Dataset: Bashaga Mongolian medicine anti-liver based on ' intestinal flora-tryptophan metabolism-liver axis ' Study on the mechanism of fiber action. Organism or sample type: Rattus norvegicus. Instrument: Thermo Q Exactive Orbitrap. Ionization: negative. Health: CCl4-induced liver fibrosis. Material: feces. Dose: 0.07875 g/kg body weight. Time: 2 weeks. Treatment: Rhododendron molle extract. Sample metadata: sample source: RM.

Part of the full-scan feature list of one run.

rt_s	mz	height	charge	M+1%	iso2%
582	365.073	8.3e4	-	-	-
582	234.158	4.1e4	-	-	-
582	470.260	4.1e4	-	-	-
582	377.200	4.1e4	-	-	-
582	513.288	3.7e4	-	-	-
584	371.153	3.9e5	-	-	-
584	333.135	2.7e5	1	18	-
584	118.926	2.3e5	-	-	-
584	551.343	2.0e5	-	-	-
584	519.347	1.9e5	-	-	-
584	354.150	1.6e5	-	-	-
584	605.442	1.5e5	1	45	-
584	356.205	1.1e5	-	-	-
584	637.467	5.7e4	-	-	-
584	405.066	5.7e4	-	-	-
584	370.145	5.6e4	-	-	-
584	174.863	3.8e4	-	-	-
584	475.306	3.8e4	-	-	-
584	154.946	3.4e4	-	-	-
586	475.343	4.6e5	1	33	-
586	532.302	3.3e5	1	25	-
586	564.239	2.4e5	-	-	-
586	350.270	2.2e5	-	-	-
586	356.281	1.7e5	-	-	-
586	463.343	1.4e5	-	-	-
586	549.292	1.3e5	-	-	-
586	429.301	1.0e5	-	-	-
586	571.400	8.7e4	-	-	-
586	523.305	7.2e4	-	-	-
586	411.348	6.9e4	-	-	-
586	485.294	6.9e4	-	-	-
586	265.133	6.6e4	-	-	-
586	604.232	5.0e4	-	-	-
586	365.200	4.7e4	-	-	-
586	323.107	3.6e4	-	-	-
586	600.289	3.6e4	-	-	-
586	744.523	3.4e4	-	-	-
586	412.193	3.4e4	-	-	-
586	509.293	3.2e4	-	-	-
586	467.299	2.9e4	-	-	-
